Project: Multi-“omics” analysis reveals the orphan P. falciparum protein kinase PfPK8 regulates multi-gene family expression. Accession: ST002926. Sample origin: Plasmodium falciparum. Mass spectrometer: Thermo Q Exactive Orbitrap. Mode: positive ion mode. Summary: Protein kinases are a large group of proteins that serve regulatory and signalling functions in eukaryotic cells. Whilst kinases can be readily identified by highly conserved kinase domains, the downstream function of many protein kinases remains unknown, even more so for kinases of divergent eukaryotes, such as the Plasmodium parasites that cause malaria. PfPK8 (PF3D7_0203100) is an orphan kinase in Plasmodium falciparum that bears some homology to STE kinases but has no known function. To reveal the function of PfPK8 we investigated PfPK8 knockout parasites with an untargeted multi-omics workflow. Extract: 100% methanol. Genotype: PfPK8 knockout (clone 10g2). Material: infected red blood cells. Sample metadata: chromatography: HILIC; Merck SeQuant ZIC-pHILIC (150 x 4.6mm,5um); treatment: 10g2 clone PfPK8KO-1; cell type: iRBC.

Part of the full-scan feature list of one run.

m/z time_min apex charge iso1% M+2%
212.112 8.67 2.1e5 - - -
249.108 8.67 1.7e5 - - -
340.192 8.67 1.6e5 - - -
90.055 8.67 1.4e5 - - -
132.066 8.68 6.8e5 - - -
146.081 8.68 6.0e5 - - -
377.146 8.68 4.5e5 1 25 -
130.966 8.68 3.2e5 - - -
200.201 8.68 2.8e5 - - -
114.055 8.68 2.6e5 - - -
260.149 8.68 2.4e5 - - -
347.249 8.68 1.9e5 - - -
196.133 8.68 1.5e5 - - -
155.106 8.68 1.4e5 - - -
179.107 8.70 5.2e5 1 10 -
300.203 8.70 4.4e5 2 36 -
161.096 8.70 3.8e5 - - -
234.134 8.70 3.2e5 - - -
251.164 8.70 3.1e5 - - -
133.086 8.70 2.0e5 - - -
132.965 8.70 2.0e5 - - -
453.410 8.70 2.0e5 - - -
115.075 8.70 1.9e5 - - -
224.128 8.70 1.8e5 - - -
99.091 8.70 1.7e5 - - -
163.075 8.70 1.7e5 - - -
113.060 8.70 1.4e5 - - -
227.200 8.70 1.2e5 - - -
221.175 8.70 1.2e5 - - -
370.234 8.70 1.2e5 - - -
104.071 8.72 5.2e5 - - -
387.188 8.72 3.8e5 - - -
88.076 8.72 1.7e5 - - -
245.095 8.72 1.5e5 - - -
307.213 8.72 1.2e5 - - -
216.143 8.73 2.6e5 - - -
484.243 8.73 2.1e5 - - -
318.167 8.73 1.9e5 - - -
150.112 8.73 1.3e5 - - -
100.112 8.75 1.9e5 - - -
279.059 8.76 2.6e5 - - -
599.400 8.78 3.8e5 - - -
329.243 8.78 1.9e5 - - -
615.244 8.78 1.5e5 - - -
143.070 8.78 1.5e5 - - -
196.105 8.78 1.4e5 - - -
247.144 8.79 8.5e5 - - -
284.331 8.79 8.4e5 1 23 -
223.097 8.79 4.3e5 - - -
144.138 8.79 4.3e5 - - -
217.107 8.79 3.7e5 - - -
248.149 8.79 3.7e5 - - -
171.102 8.79 3.6e5 - - -
111.044 8.79 3.3e5 - - -
235.689 8.79 3.1e5 - - -
370.201 8.79 2.6e5 - - -
244.263 8.79 2.5e5 - - -
100.112 8.79 2.4e5 - - -
334.186 8.79 2.3e5 - - -
540.249 8.79 2.1e5 - - -
115.075 8.79 2.1e5 - - -
334.259 8.79 1.9e5 - - -
114.091 8.79 1.8e5 - - -
158.154 8.79 1.7e5 - - -
218.139 8.79 1.6e5 - - -
339.754 8.79 1.5e5 - - -
262.165 8.79 1.5e5 - - -
195.065 8.79 1.5e5 - - -
657.298 8.79 1.5e5 - - -
259.165 8.81 1.2e6 1 11 -
239.004 8.81 2.7e5 - - -
378.212 8.81 2.5e5 - - -
348.757 8.81 2.3e5 - - -
801.684 8.81 1.9e5 - - -
206.139 8.81 1.6e5 - - -
313.249 8.81 1.6e5 - - -
362.217 8.81 1.5e5 - - -
521.170 8.81 1.3e5 - - -
194.084 8.81 1.3e5 - - -
452.360 8.81 1.3e5 - - -
239.146 8.83 4.2e5 - - -
956.634 8.83 1.8e5 1 36 -
246.133 8.83 1.4e5 - - -
278.161 8.83 1.3e5 - - -
349.265 8.84 1.4e5 - - -
356.186 8.84 1.3e5 - - -
190.107 8.86 2.8e5 - - -
104.107 8.86 1.6e5 - - -
515.161 8.87 1.3e6 - - -
239.206 8.87 3.2e5 - - -
517.159 8.87 2.7e5 - - -
263.084 8.87 1.8e5 - - -
600.404 8.87 1.8e5 - - -
622.286 8.87 1.7e5 - - -
272.161 8.87 1.5e5 - - -
618.235 8.87 1.4e5 - - -
656.300 8.89 3.8e5 - - -
192.138 8.89 2.8e5 - - -
302.564 8.89 1.7e5 - - -
194.118 8.89 1.5e5 - - -
357.238 8.89 1.5e5 - - -
235.172 8.92 2.0e5 - - -
99.092 8.94 4.0e5 - - -
477.262 8.94 3.0e5 - - -
412.305 8.94 2.7e5 - - -
409.211 8.97 3.5e5 - - -
175.108 8.97 2.9e5 - - -
239.159 8.97 2.1e5 - - -
984.667 8.98 2.0e5 - - -
146.980 9.03 5.1e5 - - -
581.259 9.03 3.4e5 - - -
516.163 9.06 2.8e5 - - -
343.307 9.06 2.3e5 - - -
217.117 9.08 1.3e5 - - -
477.278 9.09 1.1e6 - - -
340.304 9.09 4.6e5 - - -
232.154 9.09 2.9e5 - - -
477.317 9.09 1.4e5 - - -
239.151 9.11 1.2e6 - - -
300.203 9.11 4.9e5 - - -
245.150 9.11 1.4e5 - - -
163.075 9.11 1.2e5 - - -
378.212 9.12 2.7e5 - - -
854.505 9.14 3.8e5 - - -
607.239 9.14 2.9e5 - - -
482.197 9.14 1.6e5 - - -
213.099 9.15 6.0e5 - - -
340.216 9.15 5.1e5 - - -
443.223 9.15 4.4e5 - - -
222.092 9.15 4.3e5 - - -
250.188 9.15 3.3e5 - - -
845.343 9.15 1.3e5 - - -
720.295 9.17 6.1e5 1 20 -
239.196 9.17 5.2e5 - - -
526.373 9.17 3.8e5 - - -
817.705 9.17 1.6e5 - - -
958.391 9.19 3.6e5 - - -
88.075 9.19 3.4e5 - - -
754.262 9.19 3.0e5 - - -
501.267 9.19 1.6e5 - - -
100.076 9.20 9.8e5 - - -
268.103 9.20 7.1e5 - - -
413.207 9.20 6.5e5 - - -
936.411 9.20 5.7e5 1 54 -
853.501 9.20 5.6e5 - - -
177.091 9.20 3.4e5 - - -
130.966 9.20 3.1e5 - - -
239.059 9.22 6.0e5 - - -
356.255 9.22 5.2e5 - - -
451.197 9.22 3.2e5 - - -
477.093 9.23 3.7e5 - - -
131.118 9.23 1.5e5 - - -
656.301 9.26 3.8e5 - - -
965.394 9.28 3.5e5 - - -
251.164 9.28 3.1e5 - - -
412.305 9.28 2.8e5 - - -
372.270 9.28 1.7e5 - - -
212.104 9.28 1.5e5 - - -
739.284 9.30 6.9e5 - - -
804.347 9.30 1.8e5 - - -
964.392 9.30 1.3e5 - - -
239.209 9.31 5.9e5 - - -
412.796 9.33 3.1e5 - - -
111.044 9.33 2.0e5 - - -
790.557 9.33 1.9e5 - - -
177.127 9.34 4.5e5 - - -
477.479 9.34 1.7e5 - - -
978.382 9.34 1.4e5 - - -
415.238 9.34 1.3e5 - - -
298.151 9.36 6.5e5 - - -
284.164 9.36 4.9e5 - - -
166.050 9.36 4.2e5 - - -
357.283 9.36 3.7e5 - - -
493.243 9.36 3.3e5 - - -
260.149 9.36 1.8e5 - - -
719.541 9.36 1.5e5 - - -
212.111 9.36 1.4e5 - - -
477.298 9.39 8.1e5 - - -
964.894 9.41 3.9e5 - - -
339.252 9.41 3.5e5 - - -
1074.453 9.41 3.0e5 - - -
219.097 9.42 6.6e5 - - -
835.853 9.42 4.5e5 - - -
239.015 9.44 8.4e5 - - -
845.343 9.44 4.4e5 - - -
255.145 9.44 4.1e5 - - -
198.148 9.44 1.8e5 - - -
414.234 9.45 9.8e5 - - -
652.333 9.47 7.0e5 1 23 -
789.619 9.48 5.2e5 - - -
88.075 9.50 5.1e5 - - -
240.129 9.52 6.8e5 - - -
250.119 9.52 5.9e5 - - -
1192.999 9.52 3.6e5 - - -
245.150 9.53 1.9e5 - - -
131.118 9.55 2.2e5 - - -
1113.467 9.56 4.7e5 - - -
340.216 9.56 4.0e5 - - -
225.098 9.58 6.2e5 - - -
738.288 9.61 1.0e6 - - -
239.002 9.61 9.6e5 - - -
312.265 9.61 4.3e5 - - -
221.096 9.61 4.2e5 - - -
1112.466 9.63 5.0e5 3 131 -
1192.001 9.64 7.3e5 - - -
478.134 9.64 5.4e5 - - -
136.062 9.64 5.1e5 - - -
1033.435 9.66 5.6e5 - - -
813.684 9.67 6.0e5 - - -
146.980 9.67 5.3e5 - - -
526.373 9.67 4.7e5 - - -
284.221 9.69 2.2e5 - - -
101.071 9.69 2.1e5 - - -
113.107 9.69 1.9e5 - - -
224.128 9.71 2.0e5 - - -
239.195 9.72 1.2e6 - - -
239.051 9.72 8.5e5 - - -
231.170 9.72 5.0e5 - - -
299.221 9.72 4.4e5 - - -
836.353 9.72 4.3e5 - - -
242.115 9.72 3.7e5 - - -
485.333 9.72 2.5e5 - - -
1193.158 9.72 2.3e5 3 290 -
179.106 9.74 5.8e5 - - -
835.352 9.77 1.2e6 - - -
300.204 9.77 5.6e5 - - -
284.164 9.77 5.1e5 - - -
719.302 9.77 4.8e5 - - -
1191.500 9.78 1.0e6 - - -
235.689 9.78 8.4e5 - - -
104.070 9.78 2.2e5 - - -
299.712 9.78 2.1e5 - - -
1073.952 9.81 8.6e5 - - -
976.386 9.81 8.2e5 - - -
954.902 9.81 7.7e5 - - -
1112.801 9.81 7.1e5 - - -
1192.165 9.81 5.0e5 - - -
319.140 9.81 4.7e5 - - -
965.391 9.81 2.6e5 - - -
241.075 9.83 5.9e5 - - -
956.403 9.84 7.7e5 - - -
845.846 9.86 2.0e5 - - -
413.290 9.88 6.4e5 - - -
374.236 9.89 8.2e5 - - -
845.340 9.89 4.8e5 - - -
312.265 9.89 4.0e5 - - -
788.616 9.91 7.3e5 1 31 -
214.090 9.92 7.1e5 - - -
235.689 9.94 6.1e5 - - -
476.932 9.94 3.5e5 - - -
508.415 9.96 1.1e6 - - -
240.078 9.96 6.9e5 - - -
804.349 9.97 1.3e6 - - -
753.258 9.97 7.7e5 - - -
835.853 9.97 5.5e5 - - -
299.221 9.97 2.5e5 - - -
234.134 9.97 2.4e5 - - -
239.052 9.99 9.1e5 - - -
88.076 9.99 5.9e5 - - -
113.107 9.99 2.4e5 - - -
232.154 9.99 2.2e5 - - -
718.536 9.99 2.2e5 - - -
477.298 10.00 1.2e6 - - -
977.380 10.00 5.7e5 - - -
356.256 10.00 4.5e5 - - -
131.118 10.00 1.9e5 - - -
893.394 10.02 5.4e5 - - -
231.170 10.02 4.4e5 - - -
686.300 10.02 3.8e5 - - -
258.279 10.03 9.4e5 - - -
923.398 10.03 7.6e5 - - -
357.283 10.03 4.9e5 - - -
241.154 10.03 4.7e5 - - -
805.848 10.03 3.8e5 - - -
423.235 10.05 4.5e5 - - -
217.108 10.05 4.0e5 - - -
212.121 10.06 6.2e5 - - -
451.197 10.06 4.8e5 - - -
685.300 10.08 1.1e6 - - -
804.849 10.08 9.6e5 2 94 -
477.316 10.08 6.6e5 - - -
923.899 10.08 6.3e5 2 119 -
88.075 10.08 6.0e5 - - -
137.031 10.08 5.7e5 - - -
221.096 10.08 5.1e5 - - -
177.127 10.08 4.9e5 - - -
348.257 10.08 4.8e5 - - -
1192.995 10.08 4.7e5 - - -
399.188 10.08 4.4e5 - - -
144.138 10.08 4.2e5 - - -
190.107 10.08 2.0e5 - - -
419.203 10.09 7.1e5 - - -
250.119 10.09 4.7e5 - - -
300.204 10.09 4.4e5 - - -
279.159 10.11 4.4e5 - - -
245.150 10.11 2.4e5 - - -
331.254 10.13 5.7e5 - - -
965.393 10.13 2.7e5 - - -
138.043 10.16 1.0e6 - - -
376.147 10.16 8.9e5 - - -
697.540 10.16 4.0e5 - - -
273.084 10.17 8.1e5 - - -
412.797 10.17 2.2e5 - - -
137.057 10.19 1.3e6 - - -
116.070 10.19 2.3e5 - - -
137.035 10.20 1.2e6 - - -
880.381 10.20 8.8e5 - - -
341.764 10.20 7.3e5 - - -
88.076 10.20 6.0e5 - - -
402.267 10.20 5.8e5 - - -
243.106 10.20 4.5e5 - - -
271.319 10.20 3.7e5 - - -
113.107 10.20 3.0e5 - - -
229.155 10.20 2.6e5 - - -
413.789 10.20 2.5e5 - - -
213.098 10.22 7.0e5 - - -
797.841 10.22 6.9e5 1 58 -
549.748 10.22 6.5e5 2 66 -
244.154 10.23 2.7e5 - - -
166.050 10.25 2.4e5 - - -
240.135 10.27 8.1e5 - - -
177.091 10.28 2.4e5 - - -
88.075 10.30 5.2e5 - - -
845.341 10.31 7.1e5 - - -
217.108 10.31 4.2e5 - - -
277.230 10.31 3.0e5 - - -
761.587 10.31 2.4e5 - - -
224.128 10.33 2.9e5 - - -
228.269 10.33 2.5e5 - - -
813.682 10.34 6.0e5 - - -
148.060 10.34 4.1e5 - - -
169.086 10.34 2.1e5 - - -
88.076 10.37 8.1e5 - - -
146.081 10.37 7.5e5 - - -
1074.450 10.37 6.1e5 - - -
1113.134 10.39 9.5e5 - - -
1192.834 10.40 1.2e6 - - -
1192.168 10.40 7.0e5 - - -
152.037 10.42 1.2e6 - - -
112.050 10.42 3.7e5 - - -
113.107 10.42 3.0e5 - - -
239.051 10.43 1.1e6 - - -
1191.837 10.46 1.2e6 - - -
105.933 10.46 4.7e5 - - -
1033.769 10.48 8.2e5 - - -
956.402 10.49 1.3e6 - - -
243.105 10.49 3.4e5 - - -
477.095 10.51 1.1e6 - - -
1032.770 10.51 6.6e5 - - -
1113.468 10.53 1.3e6 - - -
1271.535 10.53 8.1e5 3 133 -
105.933 10.56 6.9e5 - - -
1192.165 10.57 1.3e6 1 76 -
284.164 10.57 8.7e5 - - -
955.901 10.59 3.0e5 - - -
599.402 10.59 2.9e5 - - -
113.107 10.59 2.9e5 - - -
1033.769 10.60 8.8e5 - - -
1033.102 10.60 8.8e5 - - -
476.943 10.62 3.2e5 - - -
475.222 10.65 8.6e5 - - -
356.255 10.69 4.4e5 - - -
455.217 10.72 1.2e6 - - -
238.115 10.72 1.2e6 2 39 -
171.149 10.72 1.1e6 - - -
846.402 10.72 8.1e5 1 42 -
976.385 10.72 7.5e5 1 81 -
228.179 10.72 7.0e5 - - -
247.166 10.72 6.2e5 - - -
508.415 10.72 5.5e5 - - -
679.351 10.72 1.9e5 - - -
145.097 10.74 1.2e6 - - -
86.096 10.74 1.1e6 - - -
348.257 10.74 5.2e5 - - -
122.096 10.74 4.6e5 - - -
413.790 10.74 3.4e5 - - -
426.209 10.74 1.6e5 - - -
177.091 10.74 1.4e5 - - -
144.982 10.75 9.2e5 - - -
451.197 10.75 3.8e5 - - -
258.279 10.75 2.7e5 - - -
171.102 10.75 2.6e5 - - -
262.165 10.75 2.5e5 - - -
515.160 10.77 1.0e6 1 27 28
259.165 10.77 8.8e5 - - -
556.265 10.77 7.8e5 1 42 -
678.349 10.77 6.7e5 - - -
499.242 10.77 5.8e5 - - -
816.703 10.77 3.9e5 - - -
526.373 10.77 3.1e5 - - -
130.966 10.77 2.6e5 - - -
248.149 10.77 2.5e5 - - -
412.304 10.77 2.5e5 - - -
100.112 10.77 2.1e5 - - -
760.585 10.79 8.4e5 - - -
455.350 10.79 6.5e5 - - -
813.684 10.79 6.3e5 - - -
507.186 10.79 5.7e5 - - -
412.796 10.79 4.4e5 - - -
169.086 10.79 3.5e5 - - -
